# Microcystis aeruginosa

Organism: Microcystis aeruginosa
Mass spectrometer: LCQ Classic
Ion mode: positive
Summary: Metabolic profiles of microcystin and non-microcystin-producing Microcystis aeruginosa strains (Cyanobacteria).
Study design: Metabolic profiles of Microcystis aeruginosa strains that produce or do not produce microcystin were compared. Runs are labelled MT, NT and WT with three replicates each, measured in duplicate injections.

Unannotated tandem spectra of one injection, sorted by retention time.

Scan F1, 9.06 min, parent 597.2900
335.967 | 10 / 337.077 | 10 / 353.991 | 22 /
470.114 | 13 / 561.974 | 12 / 579.071 | 11 /
580.164 | 100

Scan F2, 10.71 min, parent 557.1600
474.024 | 41 / 474.987 | 12 / 485.985 | 100 /
487.021 | 27

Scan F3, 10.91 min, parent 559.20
444.088 | 32 / 476.019 | 53 / 477.087 | 7 /
487.963 | 100 / 488.948 | 12 / 513.032 | 4 /
531.111 | 3

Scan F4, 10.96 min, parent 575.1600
378.886 | 3 / 418.003 | 51 / 418.987 | 9 /
461.901 | 100 / 462.935 | 22 / 492.000 | 28 /
493.025 | 6

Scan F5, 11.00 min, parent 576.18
417.989 | 38 / 419.101 | 10 / 419.882 | 5 /
461.914 | 100 / 462.929 | 20 / 463.903 | 13 /
491.967 | 21 / 493.033 | 5

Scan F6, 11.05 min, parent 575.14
417.939 | 55 / 419.168 | 5 / 461.237 | 8 /
461.934 | 100 / 462.906 | 25 / 492.057 | 18

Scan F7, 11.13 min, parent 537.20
197.929 | 7 / 337.000 | 9 / 419.037 | 8 /
465.078 | 12 / 466.053 | 11 / 494.027 | 5 /
507.875 | 20 / 508.982 | 20 / 518.955 | 100 /
520.126 | 24

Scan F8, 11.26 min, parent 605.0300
476.007 | 5 / 532.950 | 4 / 557.217 | 3 /
559.002 | 15 / 576.983 | 21 / 587.011 | 100

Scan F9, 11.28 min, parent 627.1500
554.787 | 4 / 568.076 | 31 / 581.057 | 33 /
583.055 | 100 / 584.132 | 24 / 599.038 | 15 /
600.160 | 6 / 609.057 | 65 / 610.107 | 10 /
627.154 | 37

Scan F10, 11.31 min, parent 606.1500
476.861 | 9 / 539.896 | 11 / 558.091 | 17 /
559.951 | 6 / 562.408 | 5 / 577.855 | 16 /
587.387 | 23 / 588.061 | 100

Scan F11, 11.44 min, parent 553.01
282.875 | 4 / 284.208 | 4 / 423.965 | 46 /
439.886 | 4 / 451.786 | 4 / 506.983 | 32 /
507.764 | 4 / 517.187 | 6 / 525.014 | 100 /
535.029 | 99

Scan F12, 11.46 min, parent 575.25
456.468 | 6 / 471.866 | 4 / 516.132 | 20 /
528.773 | 10 / 531.105 | 100 / 532.111 | 19 /
547.096 | 32 / 548.245 | 7 / 557.057 | 59 /
558.141 | 17

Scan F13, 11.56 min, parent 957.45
708.336 | 8 / 726.288 | 46 / 727.326 | 7 /
744.302 | 52 / 745.322 | 10 / 939.282 | 100 /
940.346 | 11

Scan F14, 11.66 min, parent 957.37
726.306 | 52 / 727.250 | 7 / 744.235 | 42 /
745.352 | 14 / 939.276 | 100 / 940.186 | 15

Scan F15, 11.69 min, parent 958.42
708.235 | 8 / 709.205 | 3 / 726.325 | 41 /
727.309 | 12 / 744.320 | 80 / 745.289 | 22 /
746.294 | 7 / 824.220 | 4 / 939.276 | 100 /
940.281 | 35

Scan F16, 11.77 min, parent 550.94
504.963 | 11 / 522.938 | 54 / 533.018 | 100

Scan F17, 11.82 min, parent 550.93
264.936 | 10 / 421.977 | 3 / 437.737 | 5 /
522.986 | 62 / 533.014 | 100

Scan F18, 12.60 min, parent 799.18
410.927 | 14 / 599.005 | 26 / 690.861 | 3 /
698.952 | 100

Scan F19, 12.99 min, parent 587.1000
375.948 | 8 / 419.926 | 17 / 475.983 | 32 /
501.934 | 10 / 521.115 | 11 / 539.063 | 100 /
542.013 | 8 / 542.977 | 8 / 558.968 | 12 /
569.004 | 75

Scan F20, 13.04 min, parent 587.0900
375.927 | 9 / 419.910 | 17 / 467.916 | 7 /
475.956 | 32 / 521.081 | 8 / 521.980 | 8 /
539.075 | 100 / 542.943 | 10 / 558.957 | 14 /
569.002 | 83

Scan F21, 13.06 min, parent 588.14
420.925 | 8 / 476.835 | 19 / 484.923 | 5 /
502.961 | 7 / 521.947 | 7 / 540.005 | 100 /
542.938 | 5 / 543.979 | 5 / 559.894 | 8 /
570.044 | 68

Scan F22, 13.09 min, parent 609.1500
501.982 | 5 / 523.915 | 7 / 550.041 | 17 /
551.850 | 17 / 564.962 | 8 / 580.995 | 100 /
581.947 | 6

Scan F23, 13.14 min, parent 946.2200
369.936 | 35 / 486.922 | 31 / 528.946 | 33 /
556.883 | 38 / 649.949 | 17 / 715.102 | 100 /
719.884 | 38 / 733.040 | 93 / 829.088 | 45 /
847.038 | 40

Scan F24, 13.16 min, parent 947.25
369.865 | 32 / 459.792 | 14 / 486.930 | 20 /
556.807 | 38 / 715.206 | 100 / 720.391 | 19 /
733.115 | 66 / 829.116 | 64 / 847.100 | 31 /
928.112 | 28

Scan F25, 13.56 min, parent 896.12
369.890 | 88 / 486.903 | 41 / 529.088 | 14 /
556.615 | 32 / 665.066 | 68 / 670.027 | 32 /
683.083 | 100 / 688.052 | 16 / 779.208 | 21 /
878.079 | 20

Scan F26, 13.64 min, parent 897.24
369.960 | 100 / 381.961 | 41 / 483.163 | 23 /
486.740 | 35 / 528.804 | 28 / 665.133 | 27 /
670.026 | 47 / 683.283 | 19 / 779.253 | 21 /
797.019 | 17

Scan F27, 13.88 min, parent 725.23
476.003 | 4 / 492.005 | 6 / 550.012 | 8 /
568.034 | 100 / 569.289 | 4 / 586.990 | 4 /
594.010 | 33 / 612.018 | 94 / 613.160 | 10 /
707.092 | 47

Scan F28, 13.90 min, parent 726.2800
491.990 | 12 / 568.126 | 49 / 569.080 | 25 /
594.021 | 15 / 595.046 | 16 / 612.087 | 100 /
612.983 | 16 / 613.998 | 13 / 707.093 | 37 /
708.210 | 19

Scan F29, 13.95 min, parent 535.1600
268.986 | 7 / 424.009 | 18 / 449.975 | 32 /
461.119 | 5 / 490.092 | 5 / 491.031 | 9 /
501.041 | 4 / 507.073 | 8 / 517.095 | 100 /
518.123 | 7

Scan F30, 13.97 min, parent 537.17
425.044 | 17 / 426.041 | 9 / 450.998 | 26 /
452.000 | 14 / 462.179 | 6 / 491.077 | 7 /
492.032 | 10 / 508.095 | 8 / 518.134 | 100 /
519.105 | 52

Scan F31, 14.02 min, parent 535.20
268.929 | 8 / 424.018 | 17 / 431.968 | 4 /
449.968 | 30 / 461.084 | 5 / 490.017 | 5 /
491.048 | 10 / 507.016 | 10 / 517.099 | 100 /
518.102 | 10

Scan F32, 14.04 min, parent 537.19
268.873 | 5 / 425.002 | 12 / 426.014 | 7 /
449.942 | 6 / 450.953 | 24 / 451.919 | 11 /
492.083 | 9 / 507.994 | 8 / 518.140 | 100 /
519.121 | 47

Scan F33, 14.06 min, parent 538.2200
425.848 | 9 / 451.932 | 38 / 452.906 | 4 /
463.190 | 7 / 492.044 | 5 / 493.055 | 16 /
503.151 | 6 / 508.973 | 9 / 519.125 | 100 /
520.123 | 15

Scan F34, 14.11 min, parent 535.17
268.853 | 6 / 421.900 | 4 / 424.017 | 10 /
449.928 | 34 / 450.940 | 5 / 490.216 | 11 /
491.052 | 5 / 507.171 | 8 / 517.114 | 100 /
518.068 | 20

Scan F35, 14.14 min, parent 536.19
268.974 | 4 / 424.019 | 14 / 425.971 | 5 /
448.159 | 6 / 449.947 | 26 / 450.943 | 6 /
490.993 | 13 / 517.105 | 100 / 518.127 | 24 /
519.028 | 5

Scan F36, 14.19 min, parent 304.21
90.973 | 21 / 212.078 | 100

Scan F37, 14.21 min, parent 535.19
225.141 | 8 / 318.817 | 7 / 378.026 | 9 /
423.925 | 16 / 449.956 | 22 / 491.252 | 6 /
507.154 | 9 / 508.096 | 7 / 517.128 | 100 /
518.054 | 15

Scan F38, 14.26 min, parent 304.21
91.049 | 33 / 212.107 | 100

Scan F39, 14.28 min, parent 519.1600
197.908 | 52 / 222.901 | 93 / 223.977 | 100 /
250.804 | 45 / 251.818 | 46 / 406.948 | 58 /
434.916 | 50 / 489.943 | 60 / 499.978 | 64 /
501.081 | 88

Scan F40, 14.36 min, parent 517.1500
197.871 | 38 / 222.878 | 100 / 250.779 | 53 /
362.870 | 13 / 405.985 | 31 / 431.795 | 21 /
433.909 | 33 / 472.934 | 22 / 488.982 | 39 /
499.020 | 34

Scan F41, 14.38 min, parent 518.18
197.952 | 36 / 222.882 | 100 / 250.819 | 49 /
363.082 | 16 / 406.076 | 40 / 432.016 | 39 /
472.754 | 22 / 473.911 | 13 / 489.022 | 51 /
499.014 | 35

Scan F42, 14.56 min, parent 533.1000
196.987 | 46 / 197.901 | 30 / 264.921 | 100 /
292.826 | 11 / 337.030 | 11 / 422.013 | 16 /
447.944 | 11 / 488.990 | 30 / 505.089 | 13 /
514.986 | 53

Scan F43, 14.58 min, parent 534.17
196.893 | 40 / 197.881 | 32 / 264.922 | 100 /
265.874 | 10 / 292.744 | 11 / 421.839 | 16 /
448.024 | 10 / 489.033 | 27 / 515.040 | 58 /
516.031 | 16

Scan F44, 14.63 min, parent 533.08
196.921 | 18 / 197.847 | 60 / 264.907 | 100 /
404.940 | 19 / 422.899 | 8 / 450.854 | 9 /
488.028 | 15 / 496.447 | 37 / 515.011 | 61 /
515.897 | 22

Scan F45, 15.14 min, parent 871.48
533.153 | 22 / 534.248 | 8 / 592.394 | 14 /
593.188 | 100 / 594.163 | 18 / 839.329 | 6

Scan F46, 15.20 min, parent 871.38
384.297 | 7 / 533.197 | 55 / 534.247 | 7 /
548.188 | 7 / 591.660 | 6 / 593.104 | 100 /
594.072 | 22 / 616.427 | 6 / 802.652 | 6

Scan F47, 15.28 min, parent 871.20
472.712 | 4 / 519.271 | 3 / 533.147 | 68 /
547.978 | 6 / 566.684 | 4 / 581.268 | 3 /
591.809 | 16 / 593.086 | 100 / 606.658 | 4

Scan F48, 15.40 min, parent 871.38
533.089 | 30 / 534.287 | 7 / 538.446 | 4 /
562.418 | 4 / 591.932 | 9 / 593.118 | 100 /
594.055 | 15 / 771.115 | 4

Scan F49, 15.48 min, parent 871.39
459.401 | 3 / 519.752 | 4 / 533.089 | 61 /
534.042 | 16 / 591.811 | 8 / 592.536 | 4 /
593.185 | 100 / 594.288 | 15 / 717.488 | 4 /
733.691 | 4

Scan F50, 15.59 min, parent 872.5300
533.102 | 37 / 534.174 | 19 / 561.099 | 4 /
592.005 | 15 / 593.164 | 100 / 594.156 | 71 /
839.142 | 4 / 870.659 | 3

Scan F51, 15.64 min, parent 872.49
533.108 | 30 / 534.262 | 20 / 535.256 | 5 /
592.589 | 35 / 593.245 | 100 / 594.100 | 60 /
595.193 | 7

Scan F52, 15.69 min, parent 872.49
532.458 | 3 / 533.281 | 27 / 534.187 | 8 /
592.243 | 8 / 593.141 | 100 / 594.163 | 47

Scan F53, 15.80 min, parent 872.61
533.181 | 31 / 534.282 | 15 / 561.162 | 3 /
592.360 | 14 / 593.142 | 100 / 594.101 | 44 /
595.223 | 5 / 870.642 | 8

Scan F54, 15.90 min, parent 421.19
243.029 | 16 / 280.951 | 4 / 320.950 | 100 /
340.359 | 6 / 359.061 | 5 / 360.076 | 3 /
368.730 | 3

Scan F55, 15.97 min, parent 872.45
533.168 | 29 / 534.227 | 13 / 592.332 | 10 /
593.120 | 100 / 594.149 | 40

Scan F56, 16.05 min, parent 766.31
246.799 | 5 / 278.772 | 5 / 308.897 | 6 /
334.912 | 8 / 441.022 | 4 / 622.978 | 4 /
649.168 | 4 / 660.770 | 11 / 704.956 | 19 /
749.101 | 100

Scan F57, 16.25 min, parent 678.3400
210.792 | 4 / 290.953 | 33 / 334.903 | 16 /
340.975 | 5 / 528.392 | 3 / 535.150 | 9 /
572.990 | 6 / 645.831 | 9 / 660.964 | 100

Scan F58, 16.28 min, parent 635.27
273.189 | 6 / 291.254 | 7 / 336.064 | 8 /
379.814 | 8 / 423.694 | 13 / 490.917 | 14 /
498.608 | 11 / 530.276 | 6 / 617.088 | 29 /
618.050 | 100

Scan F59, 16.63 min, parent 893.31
495.564 | 4 / 539.253 | 100 / 542.025 | 7 /
543.038 | 4 / 580.654 | 9 / 581.440 | 15 /
582.314 | 5 / 613.930 | 13 / 614.935 | 90 /
846.480 | 4

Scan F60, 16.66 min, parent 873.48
533.276 | 12 / 534.245 | 22 / 535.141 | 19 /
592.087 | 9 / 593.218 | 78 / 594.176 | 100 /
595.103 | 19 / 596.392 | 4 / 871.583 | 6

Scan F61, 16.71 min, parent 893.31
539.171 | 100 / 542.045 | 6 / 570.019 | 5 /
571.582 | 6 / 613.947 | 15 / 614.905 | 53

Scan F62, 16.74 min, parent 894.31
539.181 | 99 / 540.244 | 20 / 582.727 | 10 /
583.672 | 3 / 614.167 | 9 / 614.985 | 100 /
615.979 | 26

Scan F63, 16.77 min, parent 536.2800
196.171 | 8 / 285.720 | 6 / 287.283 | 11 /
289.881 | 6 / 308.869 | 6 / 325.971 | 10 /
346.216 | 19 / 384.865 | 9 / 408.163 | 14 /
444.119 | 100

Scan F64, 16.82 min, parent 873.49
533.165 | 17 / 534.249 | 21 / 535.296 | 10 /
592.032 | 7 / 593.187 | 65 / 594.195 | 100 /
595.246 | 19

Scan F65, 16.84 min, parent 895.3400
512.519 | 7 / 539.182 | 35 / 540.204 | 100 /
541.063 | 16 / 583.991 | 8 / 613.869 | 15 /
614.994 | 78 / 615.920 | 63 / 617.067 | 8 /
758.739 | 12

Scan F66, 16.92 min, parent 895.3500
515.615 | 8 / 539.172 | 48 / 540.217 | 100 /
541.235 | 9 / 614.188 | 8 / 615.052 | 40 /
615.918 | 76 / 616.916 | 7 / 758.500 | 7 /
826.426 | 7

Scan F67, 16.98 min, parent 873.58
533.201 | 12 / 534.225 | 22 / 535.221 | 9 /
561.482 | 4 / 593.168 | 38 / 594.218 | 100 /
595.232 | 25 / 596.191 | 4

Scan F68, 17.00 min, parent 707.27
514.656 | 3 / 517.885 | 5 / 520.160 | 4 /
549.980 | 47 / 585.967 | 19 / 587.260 | 10 /
593.990 | 100 / 594.886 | 10 / 688.895 | 9 /
691.779 | 10

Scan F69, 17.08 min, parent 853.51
517.953 | 16 / 576.283 | 12 / 678.059 | 24 /
696.040 | 29 / 697.178 | 17 / 740.050 | 63 /
740.999 | 26 / 759.040 | 25 / 761.081 | 100 /
762.243 | 56

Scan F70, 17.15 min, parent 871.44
533.146 | 39 / 592.201 | 15 / 593.170 | 100 /
594.132 | 8

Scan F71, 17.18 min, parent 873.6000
533.202 | 8 / 534.138 | 30 / 535.209 | 6 /
592.621 | 6 / 593.232 | 51 / 594.151 | 100 /
595.183 | 40

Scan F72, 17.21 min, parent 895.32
539.169 | 45 / 540.146 | 100 / 541.287 | 20 /
582.128 | 5 / 583.762 | 8 / 614.273 | 10 /
615.054 | 46 / 615.982 | 83 / 617.010 | 7 /
777.091 | 4

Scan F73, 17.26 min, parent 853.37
518.003 | 12 / 560.028 | 13 / 575.005 | 11 /
678.107 | 7 / 696.194 | 64 / 697.167 | 38 /
740.123 | 44 / 741.113 | 14 / 761.195 | 100 /
762.209 | 21

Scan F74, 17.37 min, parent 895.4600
539.267 | 58 / 540.187 | 100 / 541.190 | 10 /
581.732 | 3 / 582.741 | 3 / 583.802 | 7 /
614.050 | 5 / 614.968 | 76 / 615.990 | 96 /
616.884 | 15

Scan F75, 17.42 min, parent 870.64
533.158 | 46 / 561.051 | 3 / 592.148 | 20 /
593.152 | 100

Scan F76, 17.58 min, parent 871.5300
533.189 | 39 / 534.217 | 5 / 592.144 | 12 /
593.142 | 100 / 594.210 | 15

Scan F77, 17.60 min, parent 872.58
533.213 | 29 / 534.251 | 10 / 592.210 | 12 /
593.209 | 100 / 594.202 | 35

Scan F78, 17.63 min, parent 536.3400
261.202 | 6 / 274.178 | 6 / 292.128 | 5 /
382.881 | 7 / 400.739 | 6 / 430.416 | 11 /
444.137 | 100 / 456.140 | 11 / 517.095 | 12 /
521.178 | 6

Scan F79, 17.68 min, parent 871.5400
533.147 | 43 / 534.235 | 6 / 592.107 | 14 /
593.172 | 100 / 594.205 | 16

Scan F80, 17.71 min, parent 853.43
518.141 | 23 / 695.910 | 28 / 697.154 | 22 /
723.121 | 10 / 727.900 | 13 / 740.168 | 37 /
741.201 | 32 / 761.152 | 100 / 762.275 | 16 /
825.313 | 10

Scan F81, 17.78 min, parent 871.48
533.188 | 39 / 534.135 | 5 / 592.129 | 15 /
593.135 | 100 / 594.191 | 10

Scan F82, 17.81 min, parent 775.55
497.188 | 100 / 518.842 | 16 / 529.123 | 3 /
547.489 | 4 / 689.745 | 7

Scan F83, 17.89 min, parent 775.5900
396.075 | 6 / 497.134 | 100 / 498.161 | 11 /
519.025 | 5 / 536.285 | 4 / 536.915 | 8 /
773.962 | 7

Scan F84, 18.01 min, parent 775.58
279.786 | 11 / 459.786 | 12 / 497.220 | 100 /
498.186 | 35 / 519.044 | 17 / 570.658 | 15 /
609.333 | 6 / 618.138 | 30 / 619.085 | 9 /
661.942 | 26

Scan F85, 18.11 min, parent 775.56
424.999 | 13 / 481.223 | 11 / 497.168 | 44 /
498.144 | 10 / 520.021 | 10 / 618.449 | 16 /
619.259 | 45 / 658.611 | 10 / 662.047 | 100 /
706.586 | 11

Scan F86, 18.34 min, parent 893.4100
539.150 | 100 / 582.547 | 4 / 614.168 | 12 /
614.978 | 46

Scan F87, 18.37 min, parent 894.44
539.211 | 100 / 540.214 | 31 / 582.561 | 7 /
583.462 | 3 / 613.955 | 10 / 614.956 | 100 /
616.027 | 17

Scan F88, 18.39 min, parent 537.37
221.155 | 4 / 254.967 | 5 / 325.971 | 12 /
342.995 | 4 / 398.984 | 6 / 400.276 | 4 /
444.092 | 100 / 445.103 | 95 / 493.028 | 4 /
522.143 | 8

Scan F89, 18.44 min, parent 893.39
539.166 | 100 / 614.039 | 15 / 614.928 | 57

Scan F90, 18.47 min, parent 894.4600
539.207 | 100 / 540.201 | 35 / 582.621 | 8 /
583.723 | 4 / 614.068 | 18 / 614.975 | 100 /
615.988 | 19 / 892.535 | 3

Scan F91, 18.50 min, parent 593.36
397.041 | 7 / 459.339 | 12 / 533.208 | 100 /
534.241 | 31 / 537.032 | 4 / 566.014 | 5

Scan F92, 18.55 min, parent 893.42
539.173 | 100 / 614.204 | 20 / 614.970 | 57

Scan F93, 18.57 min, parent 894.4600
539.212 | 86 / 540.245 | 33 / 582.837 | 5 /
613.977 | 16 / 614.954 | 100 / 615.984 | 25

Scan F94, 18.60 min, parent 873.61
533.231 | 12 / 534.238 | 30 / 535.261 | 8 /
592.231 | 6 / 593.209 | 62 / 594.156 | 100 /
595.152 | 23 / 871.627 | 3

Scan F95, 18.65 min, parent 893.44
539.194 | 100 / 540.180 | 3 / 614.127 | 13 /
614.969 | 55

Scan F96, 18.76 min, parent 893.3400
539.178 | 100 / 582.850 | 3 / 614.009 | 15 /
614.966 | 52

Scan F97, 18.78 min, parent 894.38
539.198 | 100 / 540.215 | 28 / 582.950 | 4 /
614.043 | 13 / 614.989 | 88 / 615.970 | 26

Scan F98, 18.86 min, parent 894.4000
539.208 | 100 / 540.229 | 31 / 582.725 | 8 /
614.113 | 20 / 614.964 | 85 / 615.981 | 20

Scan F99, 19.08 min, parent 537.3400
326.031 | 8 / 333.036 | 3 / 346.120 | 6 /
359.143 | 5 / 399.195 | 3 / 400.113 | 6 /
443.517 | 4 / 444.158 | 100 / 445.161 | 17 /
521.166 | 14

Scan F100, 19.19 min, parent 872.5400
533.252 | 26 / 534.209 | 11 / 592.188 | 8 /
593.169 | 100 / 594.214 | 33

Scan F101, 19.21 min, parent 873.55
533.196 | 19 / 534.188 | 24 / 535.210 | 5 /
593.186 | 57 / 594.172 | 100 / 595.229 | 22

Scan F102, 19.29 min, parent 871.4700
533.205 | 34 / 534.214 | 3 / 592.211 | 15 /
593.140 | 100 / 594.137 | 13

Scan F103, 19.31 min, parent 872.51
533.224 | 29 / 534.260 | 12 / 592.172 | 9 /
593.185 | 100 / 594.156 | 32

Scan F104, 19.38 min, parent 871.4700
533.223 | 35 / 534.236 | 4 / 592.158 | 14 /
593.157 | 100 / 594.221 | 10

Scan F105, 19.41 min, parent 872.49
533.237 | 29 / 534.232 | 10 / 592.253 | 13 /
593.180 | 100 / 594.171 | 36

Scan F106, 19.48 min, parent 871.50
533.201 | 41 / 534.224 | 6 / 592.212 | 16 /
593.156 | 100 / 594.167 | 14

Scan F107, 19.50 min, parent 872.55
533.221 | 26 / 534.208 | 12 / 592.209 | 10 /
593.204 | 100 / 594.195 | 32

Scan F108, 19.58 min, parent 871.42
533.219 | 37 / 592.175 | 14 / 593.171 | 100 /
594.182 | 7

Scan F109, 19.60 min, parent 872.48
533.240 | 27 / 534.181 | 10 / 592.229 | 11 /
593.188 | 100 / 594.194 | 31

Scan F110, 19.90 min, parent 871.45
533.198 | 31 / 534.252 | 3 / 592.211 | 12 /
593.151 | 100 / 594.166 | 10

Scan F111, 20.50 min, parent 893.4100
539.137 | 100 / 540.324 | 6 / 578.304 | 6 /
582.666 | 5 / 612.992 | 4 / 614.136 | 10 /
614.930 | 55 / 615.947 | 14

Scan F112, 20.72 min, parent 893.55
539.202 | 100 / 540.190 | 21 / 570.103 | 7 /
613.922 | 13 / 614.991 | 51 / 616.119 | 12

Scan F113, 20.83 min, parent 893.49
386.307 | 4 / 539.234 | 100 / 540.276 | 9 /
614.013 | 12 / 614.928 | 45 / 615.928 | 9

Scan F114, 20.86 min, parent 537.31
326.086 | 7 / 333.038 | 5 / 359.162 | 6 /
359.983 | 4 / 384.816 | 4 / 386.248 | 4 /
400.222 | 5 / 444.148 | 100 / 445.174 | 49 /
521.241 | 10

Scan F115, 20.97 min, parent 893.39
539.123 | 100 / 540.222 | 21 / 582.781 | 9 /
613.019 | 3 / 614.177 | 10 / 614.918 | 61

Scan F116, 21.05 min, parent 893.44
538.321 | 4 / 539.179 | 100 / 540.176 | 25 /
541.910 | 4 / 582.510 | 3 / 613.931 | 9 /
615.033 | 61 / 615.767 | 15 / 854.114 | 6

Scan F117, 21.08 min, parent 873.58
533.239 | 6 / 534.221 | 10 / 535.358 | 3 /
593.152 | 48 / 594.161 | 100 / 595.139 | 38

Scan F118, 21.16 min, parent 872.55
533.171 | 10 / 534.170 | 6 / 592.135 | 4 /
593.160 | 100 / 594.183 | 34
